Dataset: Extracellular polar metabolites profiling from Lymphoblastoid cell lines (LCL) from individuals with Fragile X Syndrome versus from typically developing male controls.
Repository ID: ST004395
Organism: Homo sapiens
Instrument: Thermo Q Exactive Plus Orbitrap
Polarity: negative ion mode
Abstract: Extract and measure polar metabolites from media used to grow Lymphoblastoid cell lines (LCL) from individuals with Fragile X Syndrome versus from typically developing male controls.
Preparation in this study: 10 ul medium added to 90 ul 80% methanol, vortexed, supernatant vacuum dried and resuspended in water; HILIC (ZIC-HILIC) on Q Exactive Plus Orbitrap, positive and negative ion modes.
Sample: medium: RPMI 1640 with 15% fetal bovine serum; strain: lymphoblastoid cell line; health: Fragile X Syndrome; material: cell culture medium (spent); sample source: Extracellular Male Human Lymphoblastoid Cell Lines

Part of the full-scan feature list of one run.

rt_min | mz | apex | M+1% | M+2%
5.02 | 130.040 | 7.5e5 | - | -
5.02 | 93.033 | 7.3e5 | - | -
5.05 | 94.979 | 2.4e6 | - | -
5.07 | 121.051 | 7.3e5 | - | -
5.10 | 89.023 | 3.5e8 | - | -
5.14 | 88.997 | 1.2e6 | - | -
5.14 | 89.014 | 1.1e6 | - | -
5.17 | 94.979 | 2.6e6 | - | -
5.17 | 89.014 | 9.5e5 | - | -
5.17 | 91.039 | 5.9e5 | - | -
5.21 | 89.023 | 6.4e8 | - | -
5.26 | 243.899 | 1.2e6 | - | -
5.26 | 71.012 | 1.0e6 | - | -
5.29 | 89.023 | 8.2e8 | 3 | 1
5.31 | 187.041 | 4.2e7 | 6 | 1
5.31 | 186.045 | 1.0e7 | - | -
5.31 | 87.007 | 3.9e6 | - | -
5.33 | 106.040 | 1.7e7 | 5 | -
5.33 | 107.035 | 8.4e6 | - | -
5.33 | 145.051 | 4.0e6 | - | -
5.33 | 132.056 | 3.7e6 | - | -
5.33 | 131.035 | 2.4e6 | - | -
5.33 | 118.040 | 1.9e6 | - | -
5.33 | 157.051 | 1.5e6 | - | -
5.33 | 92.024 | 1.4e6 | - | -
5.33 | 120.055 | 1.3e6 | - | -
5.33 | 121.051 | 1.3e6 | - | -
5.33 | 159.067 | 1.2e6 | - | -
5.33 | 122.035 | 1.2e6 | - | -
5.33 | 136.050 | 1.1e6 | - | -
5.33 | 105.045 | 1.1e6 | - | -
5.33 | 124.050 | 9.4e5 | - | -
5.33 | 150.066 | 8.6e5 | - | -
5.33 | 147.066 | 8.0e5 | - | -
5.33 | 162.066 | 7.2e5 | - | -
5.33 | 123.055 | 7.0e5 | - | -
5.33 | 82.040 | 6.6e5 | - | -
5.33 | 177.077 | 6.2e5 | - | -
5.33 | 137.035 | 4.8e5 | - | -
5.33 | 146.071 | 4.7e5 | - | -
5.33 | 173.082 | 4.6e5 | - | -
5.36 | 89.023 | 7.3e8 | 0 | 1
5.36 | 148.051 | 1.4e6 | - | -
5.36 | 133.051 | 1.3e6 | - | -
5.36 | 171.067 | 1.2e6 | - | -
5.36 | 90.008 | 1.2e6 | - | -
5.36 | 172.062 | 6.2e5 | - | -
5.36 | 110.035 | 6.1e5 | - | -
5.36 | 221.012 | 5.7e5 | 18 | -
5.36 | 198.078 | 5.6e5 | - | -
5.36 | 187.062 | 4.9e5 | - | -
5.38 | 131.089 | 1.3e6 | - | -
5.41 | 146.965 | 3.3e6 | - | -
5.41 | 209.948 | 2.4e6 | 13 | 13
5.41 | 103.039 | 6.4e5 | - | -
5.41 | 244.897 | 5.0e5 | - | -
5.43 | 161.913 | 2.4e6 | - | -
5.45 | 115.919 | 5.8e5 | - | -
5.48 | 89.023 | 2.0e8 | - | -
5.55 | 213.012 | 8.4e5 | - | -
5.55 | 98.023 | 6.5e5 | - | -
5.57 | 128.029 | 2.4e6 | - | -
5.57 | 80.964 | 7.5e5 | - | -
5.60 | 107.035 | 6.4e6 | 5 | -
5.60 | 83.024 | 2.9e6 | - | -
5.60 | 128.030 | 1.8e6 | - | -
5.60 | 99.019 | 5.8e5 | - | -
5.62 | 116.927 | 2.7e6 | - | -
5.62 | 82.028 | 1.3e6 | - | -
5.62 | 76.969 | 9.8e5 | - | -
5.62 | 81.044 | 6.7e5 | - | -
5.62 | 111.019 | 6.0e5 | - | -
5.62 | 128.019 | 5.6e5 | - | -
5.62 | 128.048 | 5.4e5 | - | -
5.62 | 93.008 | 4.8e5 | - | -
5.62 | 108.019 | 4.6e5 | - | -
5.64 | 150.016 | 1.0e6 | - | -
5.64 | 100.932 | 6.6e5 | - | -
5.65 | 227.960 | 2.2e7 | - | -
5.65 | 228.960 | 2.0e6 | 22 | 4
5.67 | 128.034 | 4.9e8 | 6 | 1
5.67 | 279.060 | 3.2e6 | 16 | -
5.67 | 126.904 | 2.7e6 | - | -
5.67 | 229.958 | 7.5e5 | 10 | -
5.69 | 129.031 | 1.8e6 | 6 | -
5.69 | 225.966 | 1.1e6 | 8 | 3
5.71 | 257.078 | 2.6e6 | - | -
5.71 | 128.041 | 1.2e6 | - | -
5.71 | 128.080 | 1.0e6 | - | -
5.71 | 128.021 | 5.9e5 | - | -
5.71 | 128.023 | 5.7e5 | - | -
5.74 | 128.049 | 1.1e6 | - | -
5.74 | 128.044 | 7.1e5 | - | -
5.74 | 129.040 | 5.1e5 | - | -
5.76 | 130.086 | 3.0e7 | 7 | 1
5.76 | 107.035 | 8.3e6 | 4 | -
5.76 | 145.051 | 3.7e6 | - | -
5.76 | 132.055 | 3.7e6 | - | -
5.76 | 109.039 | 3.3e6 | - | -
5.76 | 83.024 | 2.8e6 | - | -
5.76 | 131.035 | 2.4e6 | - | -
5.76 | 134.035 | 1.7e6 | - | -
5.76 | 121.051 | 1.6e6 | - | -
5.76 | 120.056 | 1.4e6 | - | -
5.76 | 98.023 | 1.4e6 | - | -
5.76 | 122.035 | 1.3e6 | - | -
5.76 | 159.067 | 1.3e6 | - | -
5.76 | 163.062 | 1.3e6 | - | -
5.76 | 133.051 | 1.1e6 | - | -
5.76 | 150.066 | 1.0e6 | - | -
5.76 | 90.008 | 9.4e5 | - | -
5.76 | 147.066 | 7.8e5 | - | -
5.76 | 124.050 | 7.6e5 | - | -
5.76 | 162.066 | 7.5e5 | - | -
5.76 | 148.043 | 7.4e5 | - | -
5.76 | 189.077 | 7.0e5 | - | -
5.76 | 82.040 | 6.8e5 | - | -
5.76 | 177.077 | 6.4e5 | - | -
5.76 | 198.078 | 6.3e5 | - | -
5.76 | 93.008 | 6.3e5 | - | -
5.76 | 138.066 | 5.8e5 | - | -
5.76 | 149.046 | 5.6e5 | - | -
5.76 | 114.018 | 5.5e5 | - | -
5.76 | 146.035 | 5.5e5 | - | -
5.76 | 137.035 | 4.9e5 | - | -
5.76 | 96.008 | 4.9e5 | - | -
5.76 | 119.024 | 4.8e5 | - | -
5.78 | 116.927 | 2.8e6 | - | -
5.85 | 126.019 | 5.1e5 | - | -
5.88 | 89.023 | 4.8e7 | - | -
5.88 | 213.012 | 6.9e5 | - | -
5.90 | 134.893 | 4.7e5 | - | -
5.93 | 148.043 | 2.0e6 | - | -
5.93 | 144.029 | 7.5e5 | - | -
5.95 | 203.082 | 2.1e6 | 12 | -
5.95 | 124.990 | 1.4e6 | - | -
5.95 | 98.023 | 7.6e5 | - | -
5.97 | 107.035 | 5.9e6 | - | -
5.97 | 132.056 | 2.6e6 | 8 | -
5.97 | 131.035 | 1.6e6 | 7 | 18
5.97 | 130.040 | 8.6e5 | - | -
5.97 | 105.045 | 7.5e5 | 7 | -
6.00 | 89.023 | 3.5e7 | - | -
6.00 | 93.033 | 6.9e5 | - | -
6.00 | 146.045 | 5.7e5 | - | -
6.02 | 189.040 | 4.4e6 | 8 | -
6.07 | 82.028 | 6.2e5 | - | -
6.14 | 121.049 | 1.1e6 | 4 | -
6.14 | 220.976 | 8.2e5 | - | -
6.14 | 117.927 | 6.2e5 | - | -
6.21 | 89.023 | 3.2e7 | - | -
6.24 | 117.927 | 6.2e5 | - | -
6.31 | 243.062 | 1.2e6 | - | -
6.31 | 117.927 | 6.3e5 | - | -
6.31 | 98.023 | 4.7e5 | - | -
6.41 | 89.023 | 2.9e7 | - | -
6.41 | 93.033 | 6.7e5 | - | -
6.41 | 150.017 | 6.1e5 | - | -
6.41 | 250.951 | 9.6e5 | - | -
6.43 | 151.025 | 7.6e6 | 6 | -
6.43 | 109.039 | 1.9e6 | - | -
6.43 | 83.024 | 1.6e6 | 3 | -
6.43 | 82.028 | 6.6e5 | - | -
6.43 | 108.019 | 5.4e5 | - | -
6.45 | 134.035 | 7.4e5 | - | -
6.45 | 121.051 | 7.2e5 | - | -
6.45 | 133.051 | 7.0e5 | 6 | -
6.48 | 130.086 | 1.9e6 | - | -
6.48 | 76.969 | 8.6e5 | - | -
6.53 | 117.927 | 6.1e5 | - | -
6.55 | 118.040 | 1.0e6 | - | -
6.60 | 116.070 | 7.6e6 | 7 | -
6.60 | 93.033 | 6.6e5 | - | -
6.62 | 89.023 | 2.3e7 | - | -
6.62 | 194.905 | 2.6e6 | - | -
6.62 | 130.086 | 1.8e6 | - | -
6.69 | 76.969 | 9.2e5 | - | -
6.74 | 93.033 | 6.9e5 | - | -
6.81 | 89.023 | 2.1e7 | - | -
6.84 | 106.040 | 8.0e6 | - | -
6.84 | 130.086 | 1.6e6 | - | -
6.84 | 83.024 | 1.2e6 | - | -
6.84 | 179.055 | 1.0e6 | - | -
6.84 | 146.965 | 6.9e5 | - | -
6.84 | 105.018 | 6.8e5 | - | -
6.86 | 114.055 | 1.8e7 | 6 | -
6.89 | 94.979 | 4.2e6 | - | -
6.89 | 151.060 | 1.8e6 | 6 | -
6.89 | 76.969 | 1.1e6 | - | -
6.91 | 180.066 | 6.4e6 | 9 | -
6.91 | 250.986 | 4.6e5 | - | -
6.96 | 89.023 | 1.8e7 | - | -
7.03 | 118.040 | 1.0e6 | - | -
7.03 | 90.008 | 8.8e5 | - | -
7.03 | 121.051 | 8.5e5 | - | -
7.03 | 130.040 | 8.1e5 | - | -
7.03 | 122.035 | 7.5e5 | - | -
7.03 | 148.051 | 7.4e5 | - | -
7.05 | 117.927 | 6.8e5 | - | -
7.08 | 116.927 | 6.0e6 | - | -
7.10 | 89.023 | 1.9e7 | - | -
7.10 | 80.915 | 2.0e6 | - | -
7.13 | 135.029 | 1.5e7 | 4 | -
7.13 | 78.917 | 1.7e6 | - | -
7.13 | 278.981 | 8.6e5 | 10 | -
7.13 | 93.033 | 6.2e5 | - | -
7.13 | 242.052 | 5.8e5 | 11 | -
7.13 | 101.023 | 5.1e5 | - | -
7.13 | 323.079 | 1.4e6 | 11 | 3
7.17 | 135.894 | 1.2e6 | - | -
7.17 | 87.007 | 6.3e5 | - | -
7.20 | 258.982 | 2.8e6 | 7 | 104
7.20 | 130.086 | 1.4e6 | - | -
7.20 | 132.899 | 1.2e6 | - | -
7.20 | 71.012 | 8.1e5 | - | -
7.22 | 78.917 | 3.3e6 | - | -
7.22 | 107.035 | 2.1e6 | - | -
7.22 | 178.843 | 1.3e6 | - | -
7.22 | 180.841 | 1.3e6 | - | -
7.22 | 131.035 | 4.7e5 | - | -
7.24 | 114.055 | 1.3e6 | - | -
7.24 | 76.969 | 1.0e6 | - | -
7.27 | 113.023 | 2.2e6 | - | -
7.27 | 165.004 | 5.8e5 | - | -
7.27 | 125.023 | 5.0e5 | - | -
7.29 | 161.045 | 5.0e6 | 6 | -
7.29 | 101.023 | 1.0e6 | - | -
7.29 | 87.007 | 9.9e5 | - | -
7.29 | 143.034 | 7.3e5 | - | -
7.29 | 85.028 | 5.2e5 | - | -
7.32 | 134.894 | 4.2e7 | - | -
7.32 | 136.891 | 1.5e7 | - | -
7.32 | 106.040 | 8.5e6 | 6 | -
7.32 | 135.894 | 4.7e6 | 6 | -
7.32 | 107.035 | 3.8e6 | - | -
7.32 | 179.055 | 2.7e6 | 6 | -
7.32 | 96.968 | 1.7e6 | - | -
7.32 | 131.035 | 1.3e6 | - | -
7.32 | 148.051 | 1.0e6 | - | -
7.32 | 128.034 | 1.0e6 | - | -
7.32 | 157.051 | 9.6e5 | - | -
7.32 | 171.067 | 8.1e5 | - | -
7.32 | 130.040 | 8.0e5 | - | -
7.32 | 134.035 | 7.8e5 | - | -
7.32 | 122.035 | 7.5e5 | - | -
7.32 | 118.040 | 7.1e5 | - | -
7.32 | 92.024 | 6.9e5 | - | -
7.32 | 147.067 | 5.7e5 | - | -
7.32 | 120.055 | 5.7e5 | - | -
7.32 | 175.062 | 5.7e5 | - | -
7.32 | 150.066 | 4.7e5 | - | -
7.32 | 172.062 | 4.7e5 | - | -
7.34 | 215.032 | 2.9e7 | 6 | 33
7.34 | 145.051 | 1.9e6 | 7 | -
7.34 | 133.051 | 8.6e5 | - | -
7.34 | 163.062 | 7.9e5 | - | -
7.34 | 159.067 | 7.8e5 | - | -
7.34 | 136.050 | 7.2e5 | - | -
7.34 | 186.078 | 6.8e5 | - | -
7.34 | 173.092 | 5.5e5 | - | -
7.34 | 124.050 | 4.9e5 | - | -
7.34 | 189.077 | 4.7e5 | - | -
7.36 | 167.020 | 2.0e7 | 5 | 1
7.37 | 367.105 | 2.4e6 | 15 | 3
7.37 | 221.012 | 1.7e6 | - | -
7.37 | 277.074 | 1.0e6 | - | -
7.39 | 162.841 | 6.4e6 | - | -
7.39 | 208.789 | 1.0e6 | - | -
7.39 | 206.791 | 7.6e5 | - | -
7.39 | 209.787 | 7.6e5 | - | -
7.39 | 166.012 | 7.3e5 | 18 | -
7.39 | 366.109 | 7.1e5 | - | -
7.39 | 342.912 | 6.2e5 | - | -
7.39 | 210.786 | 5.9e5 | - | -
7.41 | 165.039 | 1.9e6 | 5 | -
7.41 | 283.030 | 1.5e6 | 8 | 3
7.41 | 319.007 | 5.8e5 | 18 | 31
7.44 | 131.035 | 1.0e6 | - | -
7.44 | 130.040 | 5.2e5 | - | -
7.46 | 98.966 | 1.4e6 | - | -
7.48 | 132.867 | 7.1e5 | - | -
7.48 | 136.876 | 5.2e5 | - | -
7.51 | 162.841 | 7.8e6 | - | -
7.51 | 157.036 | 6.0e6 | 4 | -
7.51 | 132.885 | 1.7e6 | - | -
7.51 | 177.859 | 5.8e5 | - | -
7.51 | 232.924 | 5.7e5 | - | -
7.51 | 286.912 | 5.6e5 | - | -
7.51 | 178.858 | 5.2e5 | - | -
7.51 | 131.889 | 4.6e5 | - | -
7.53 | 96.968 | 3.8e6 | 1 | -
7.53 | 99.924 | 8.7e5 | - | -
7.53 | 114.030 | 6.8e5 | - | -
7.53 | 112.998 | 5.1e5 | - | -
7.56 | 89.023 | 2.8e7 | - | -
7.58 | 217.048 | 2.3e7 | 7 | 35
7.58 | 130.888 | 5.1e6 | 11 | 41
7.58 | 128.891 | 4.4e6 | 13 | -
7.58 | 285.046 | 2.9e6 | 5 | -
7.58 | 132.899 | 1.5e6 | - | -
7.58 | 92.927 | 1.4e6 | - | -
7.58 | 94.924 | 1.1e6 | - | -
7.58 | 180.859 | 8.6e5 | - | -
7.58 | 284.049 | 6.9e5 | - | -
7.58 | 174.860 | 5.6e5 | - | -
7.58 | 207.068 | 5.5e5 | - | -
7.58 | 371.136 | 5.7e5 | 13 | 3
7.60 | 181.071 | 9.0e6 | 7 | 1
7.60 | 245.043 | 1.7e6 | 8 | 33
7.60 | 144.865 | 5.8e5 | - | -
7.63 | 164.838 | 9.5e6 | - | -
7.63 | 162.841 | 9.0e6 | - | -
7.63 | 165.836 | 7.3e6 | - | -
7.63 | 167.833 | 2.5e6 | - | -
7.63 | 168.831 | 1.6e6 | - | -
7.63 | 132.867 | 7.2e5 | - | -
7.63 | 155.910 | 5.5e5 | 17 | 87
7.65 | 163.839 | 7.3e6 | - | -
7.65 | 166.834 | 4.4e6 | - | -
7.65 | 290.088 | 8.7e5 | 13 | 1
7.68 | 198.808 | 1.3e6 | - | -
7.70 | 135.894 | 4.7e6 | - | -
7.70 | 132.899 | 2.2e6 | - | -
7.70 | 200.806 | 1.8e6 | - | -
7.70 | 137.891 | 1.6e6 | - | -
7.70 | 202.803 | 9.0e5 | - | -
7.72 | 89.023 | 2.9e7 | 4 | 3
7.72 | 106.040 | 7.0e6 | 6 | 2
7.72 | 94.979 | 4.3e6 | - | -
7.72 | 153.868 | 1.7e6 | - | -
7.72 | 130.086 | 1.7e6 | - | -
7.72 | 145.051 | 1.5e6 | - | -
7.72 | 155.865 | 1.3e6 | - | -
7.72 | 83.024 | 1.1e6 | - | -
7.72 | 131.035 | 1.1e6 | - | -
7.72 | 157.051 | 8.4e5 | - | -
7.72 | 148.051 | 7.9e5 | - | -
7.72 | 90.008 | 7.9e5 | - | -
7.72 | 118.040 | 7.1e5 | - | -
7.72 | 134.035 | 6.8e5 | - | -
7.72 | 130.040 | 6.4e5 | - | -
7.72 | 92.024 | 6.4e5 | - | -
7.72 | 122.035 | 6.1e5 | - | -
7.72 | 121.051 | 6.0e5 | - | -
7.72 | 120.056 | 6.0e5 | - | -
7.72 | 171.067 | 5.5e5 | - | -
7.72 | 197.807 | 5.4e5 | - | -
7.72 | 163.062 | 5.2e5 | - | -
7.72 | 159.067 | 5.2e5 | - | -
7.72 | 133.051 | 5.1e5 | - | -
7.72 | 175.062 | 4.8e5 | - | -
7.75 | 107.035 | 3.2e6 | 5 | -
7.75 | 101.023 | 6.7e5 | - | -
7.77 | 71.012 | 8.3e5 | - | -
7.80 | 215.032 | 1.3e7 | 7 | 35
7.80 | 93.033 | 5.8e5 | - | -
7.82 | 369.121 | 9.1e5 | 14 | 3
7.84 | 308.099 | 1.1e6 | 11 | 3
7.84 | 87.007 | 1.1e6 | - | -
7.84 | 75.007 | 5.0e5 | - | -
7.87 | 132.056 | 1.3e6 | - | -
7.87 | 131.035 | 6.7e5 | - | -
7.89 | 118.050 | 5.7e6 | 6 | -
7.89 | 298.114 | 1.9e6 | - | -
7.89 | 130.086 | 1.4e6 | - | -
7.92 | 107.035 | 2.6e6 | - | -
7.92 | 131.035 | 5.4e5 | - | -
7.92 | 92.024 | 4.9e5 | - | -
7.96 | 165.039 | 2.5e6 | 5 | -
7.99 | 88.039 | 3.7e6 | - | -
7.99 | 130.061 | 5.3e5 | - | -
8.01 | 145.061 | 7.5e5 | - | -
8.03 | 94.979 | 5.6e6 | - | -
8.03 | 117.927 | 7.2e5 | 11 | -
8.04 | 295.043 | 1.2e6 | - | -
8.06 | 130.050 | 1.1e7 | 6 | -
8.06 | 310.114 | 4.5e6 | 12 | 2
8.06 | 119.034 | 6.7e5 | - | -
8.06 | 125.023 | 4.8e5 | - | -
8.06 | 547.169 | 1.5e6 | 20 | 5
8.08 | 367.105 | 1.8e7 | 13 | -
8.08 | 179.055 | 2.7e6 | 7 | -
8.08 | 242.052 | 1.2e6 | - | -
8.08 | 90.026 | 5.5e5 | - | -
8.11 | 116.927 | 6.6e6 | - | -
8.11 | 143.034 | 1.0e6 | - | -
8.11 | 75.007 | 7.4e5 | - | -
8.11 | 369.110 | 5.3e5 | 16 | -
8.13 | 88.039 | 7.9e6 | 3 | -
8.13 | 366.109 | 4.4e6 | - | -
8.13 | 113.023 | 4.2e6 | 5 | -
8.13 | 71.012 | 2.0e6 | 5 | -
8.13 | 101.023 | 1.8e6 | 6 | -
8.13 | 76.969 | 1.4e6 | - | -
8.13 | 87.007 | 9.1e5 | - | -
8.15 | 161.045 | 4.0e6 | 8 | -
8.15 | 85.028 | 1.1e6 | 7 | -
8.15 | 307.115 | 7.8e5 | 13 | 3
8.18 | 121.028 | 5.1e5 | - | -
8.18 | 125.023 | 4.8e5 | - | -
